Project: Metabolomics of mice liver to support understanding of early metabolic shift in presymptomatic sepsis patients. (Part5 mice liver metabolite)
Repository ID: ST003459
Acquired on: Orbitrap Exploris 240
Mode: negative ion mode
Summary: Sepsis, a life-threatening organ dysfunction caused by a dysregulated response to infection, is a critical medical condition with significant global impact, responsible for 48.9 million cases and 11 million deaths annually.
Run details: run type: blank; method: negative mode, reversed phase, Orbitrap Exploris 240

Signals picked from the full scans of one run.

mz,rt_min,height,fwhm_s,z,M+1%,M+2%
191.955,0.99,1.4e5,4,-,-,-
178.978,1.00,3.5e7,4,1,4,6
206.973,1.00,2.7e7,4,1,4,2
134.988,1.00,3.6e6,4,1,3,5
150.983,1.00,1.0e6,4,-,-,-
162.983,1.00,1.0e6,4,-,-,-
202.079,1.00,6.7e5,4,1,22,-
192.993,1.00,1.8e5,4,-,-,-
90.998,1.00,1.5e5,4,-,-,-
174.956,1.01,2.0e6,3,1,3,-
256.955,1.01,7.0e5,5,-,-,-
149.937,1.01,4.1e5,4,-,-,-
146.923,1.01,3.9e5,4,-,-,-
146.961,1.01,3.7e5,3,-,-,-
102.949,1.01,3.1e5,8,-,-,-
210.950,1.01,2.9e5,5,-,-,-
147.921,1.01,2.6e5,3,-,-,-
228.960,1.01,2.2e5,6,-,-,-
193.927,1.01,1.4e5,2,-,-,-
148.919,1.01,1.3e5,5,-,-,-
152.978,1.02,4.2e5,4,-,-,-
102.933,1.02,2.6e5,4,-,-,-
155.874,1.09,1.3e6,3,-,-,-
157.872,1.09,1.0e6,3,-,-,-
132.868,1.09,6.8e5,6,-,-,-
134.865,1.09,6.0e5,5,-,-,-
248.960,1.09,3.8e5,2,-,-,-
394.891,1.09,3.4e5,3,-,-,-
178.880,1.09,2.2e5,2,-,-,-
159.869,1.09,2.1e5,4,-,-,-
136.863,1.09,2.0e5,6,-,-,-
326.903,1.09,1.9e5,3,-,-,-
98.907,1.09,1.3e5,2,-,-,-
100.934,1.10,4.9e5,3,-,-,-
119.907,1.10,1.4e5,5,-,-,-
205.840,1.11,2.6e6,4,-,-,-
207.837,1.11,2.6e6,4,-,-,-
125.873,1.11,2.4e6,3,1,3,64
197.808,1.11,1.7e6,2,-,-,-
195.811,1.11,1.3e6,2,-,-,-
163.847,1.11,1.1e6,4,-,-,-
161.850,1.11,1.0e6,4,-,-,-
209.834,1.11,8.3e5,5,-,-,-
199.805,1.11,7.5e5,2,-,-,-
187.874,1.11,3.6e5,3,-,-,-
165.844,1.11,3.6e5,5,-,-,-
116.929,1.11,3.2e5,63,-,-,-
189.871,1.11,2.4e5,3,-,-,-
129.867,1.11,2.4e5,4,-,-,-
164.836,1.11,2.0e5,2,-,-,-
177.845,1.11,1.7e5,5,-,-,-
123.878,1.11,1.6e5,3,-,-,-
143.884,1.11,1.5e5,8,-,-,-
203.844,1.11,1.5e5,5,-,-,-
172.958,1.11,1.5e5,3,-,-,-
179.842,1.11,1.4e5,5,-,-,-
219.845,1.13,1.4e6,3,-,-,-
255.822,1.13,1.4e6,3,-,-,-
257.819,1.13,1.3e6,3,-,-,-
221.842,1.13,9.6e5,3,-,-,-
162.839,1.13,5.5e5,2,-,-,-
160.842,1.13,5.4e5,2,-,-,-
259.816,1.13,4.5e5,3,-,-,-
229.874,1.13,4.2e5,5,-,-,-
170.833,1.13,3.2e5,3,-,-,-
265.851,1.13,2.8e5,3,-,-,-
168.836,1.13,2.4e5,3,-,-,-
172.830,1.13,1.9e5,3,-,-,-
231.871,1.13,1.7e5,5,-,-,-
267.848,1.13,1.6e5,3,-,-,-
223.840,1.13,1.6e5,3,-,-,-
256.955,1.14,2.0e5,5,-,-,-
239.903,1.14,1.8e5,6,-,-,-
129.936,1.15,6.4e5,3,-,-,-
144.923,1.15,3.2e5,3,-,-,-
173.926,1.15,2.2e5,3,-,-,-
119.908,1.15,1.9e5,4,-,-,-
85.947,1.15,1.8e5,3,-,-,-
101.934,1.15,1.3e5,3,-,-,-
145.931,1.17,1.6e6,4,-,-,-
199.899,1.19,2.2e5,5,-,-,-
252.916,1.19,1.8e5,3,-,-,-
242.887,1.19,1.5e5,3,-,-,-
205.014,1.23,7.5e5,2,-,-,-
204.018,1.23,5.3e5,2,-,-,-
151.077,1.23,2.8e5,3,-,-,-
105.017,1.23,2.5e5,2,-,-,-
185.875,1.23,2.4e5,5,1,18,-
239.911,1.23,2.1e5,2,-,-,-
249.940,1.23,1.8e5,2,-,-,-
222.985,1.23,1.8e5,4,-,-,-
195.904,1.23,1.6e5,4,-,-,-
176.979,1.23,1.6e5,5,-,-,-
229.882,1.23,1.5e5,2,-,-,-
100.934,1.26,3.0e5,7,-,-,-
123.902,1.29,1.7e5,6,-,-,-
238.875,1.30,1.4e5,9,-,-,-
137.899,1.33,5.8e5,22,-,-,-
145.931,1.34,1.8e6,14,-,-,-
68.996,1.34,3.5e5,4,-,-,-
215.905,1.37,5.1e5,3,-,-,-
179.928,1.37,3.5e5,3,-,-,-
217.902,1.37,3.1e5,3,-,-,-
189.957,1.37,1.6e5,3,-,-,-
68.996,1.39,5.4e5,6,-,-,-
215.160,1.39,4.0e5,3,1,9,-
102.949,1.39,3.2e5,39,-,-,-
180.973,1.39,2.3e5,11,-,-,-
136.910,1.39,2.0e5,4,-,-,-
126.881,1.39,1.7e5,5,-,-,-
206.973,1.40,1.2e6,44,1,4,-
132.868,1.40,8.0e5,5,-,-,-
134.865,1.40,7.1e5,5,-,-,-
155.874,1.40,4.3e5,6,-,-,-
157.872,1.40,2.8e5,6,-,-,-
136.863,1.40,2.6e5,5,-,-,-
160.842,1.40,2.3e5,5,-,-,-
162.839,1.40,2.3e5,5,-,-,-
152.120,1.40,2.0e5,3,-,-,-
125.873,1.49,1.8e6,8,-,-,-
100.934,1.53,5.4e5,3,-,-,-
129.936,1.53,4.1e5,7,-,-,-
153.913,1.53,1.9e5,208,-,-,-
85.947,1.53,1.2e5,7,-,-,-
207.931,1.54,1.1e6,190,1,3,-
197.902,1.54,6.5e5,211,-,-,-
213.873,1.54,1.4e5,155,-,-,-
235.926,1.55,5.0e6,4,1,4,2
225.897,1.55,3.9e6,33,1,3,32
145.931,1.55,3.8e6,4,1,2,1
135.902,1.55,3.0e6,197,1,1,32
233.931,1.55,3.2e5,4,-,-,-
163.941,1.55,2.8e5,50,-,-,-
101.941,1.55,2.7e5,16,-,-,-
123.902,1.55,2.3e5,10,-,-,-
143.935,1.55,2.3e5,4,-,-,-
248.904,1.55,2.1e5,8,-,-,-
223.902,1.55,2.1e5,33,-,-,-
656.715,1.55,2.0e5,4,1,26,18
133.907,1.55,2.0e5,33,-,-,-
303.914,1.55,1.9e5,5,-,-,-
179.936,1.55,1.8e5,190,-,-,-
352.853,1.55,1.7e5,4,-,-,-
293.885,1.55,1.6e5,153,-,-,-
465.787,1.55,1.5e5,13,1,28,17
91.912,1.55,1.4e5,32,-,-,-
252.916,1.55,1.2e5,31,-,-,-
68.996,1.56,4.3e5,10,-,-,-
238.875,1.56,2.1e5,153,-,-,-
100.934,1.61,6.0e5,3,-,-,-
68.996,1.63,4.1e5,11,-,-,-
134.865,1.64,2.5e5,9,-,-,-
157.872,1.64,1.6e5,9,-,-,-
125.873,1.70,1.8e6,11,-,-,-
100.934,1.70,2.6e5,3,-,-,-
219.863,1.70,2.5e5,157,-,-,-
137.899,1.77,6.8e5,27,-,-,-
145.931,1.79,1.9e6,27,-,-,-
123.902,1.83,1.9e5,18,-,-,-
217.866,1.85,1.4e6,157,-,-,-
132.868,1.89,3.5e5,7,-,-,-
134.865,1.89,2.8e5,7,-,-,-
155.874,1.92,2.6e5,15,-,-,-
68.996,1.93,4.1e5,12,-,-,-
125.873,1.98,1.9e6,25,-,-,-
127.870,1.98,1.2e6,59,-,-,-
100.934,1.99,1.1e6,3,-,-,-
207.837,1.99,8.5e5,112,1,2,34
205.840,1.99,8.3e5,120,-,-,-
129.936,1.99,5.7e5,4,-,-,-
163.847,1.99,3.4e5,117,-,-,-
161.850,1.99,3.3e5,117,-,-,-
144.923,1.99,2.9e5,3,-,-,-
119.907,1.99,2.3e5,3,-,-,-
197.808,1.99,1.5e5,22,-,-,-
123.878,1.99,1.3e5,136,-,-,-
100.934,2.11,1.1e6,3,-,-,-
101.934,2.11,1.6e5,3,-,-,-
100.934,2.16,1.3e6,3,-,-,-
85.947,2.16,2.1e5,8,-,-,-
155.874,2.18,1.8e5,19,-,-,-
134.865,2.18,1.8e5,9,-,-,-
123.902,2.19,1.6e5,9,-,-,-
137.899,2.23,5.8e5,13,-,-,-
125.873,2.24,1.7e6,10,-,-,-
100.934,2.28,1.6e6,5,-,-,-
129.936,2.28,7.0e5,3,-,-,-
144.923,2.28,4.0e5,3,-,-,-
116.929,2.28,3.7e5,37,-,-,-
173.926,2.28,2.7e5,5,-,-,-
119.907,2.28,2.4e5,3,-,-,-
85.947,2.28,2.2e5,3,-,-,-
101.934,2.28,1.4e5,3,-,-,-
115.921,2.28,1.3e5,3,-,-,-
145.931,2.31,1.7e6,13,-,-,-
145.931,2.39,1.7e6,7,-,-,-
100.934,2.44,6.4e5,4,-,-,-
119.908,2.44,1.3e5,5,-,-,-
68.996,2.50,3.5e5,20,-,-,-
132.868,2.50,2.2e5,9,-,-,-
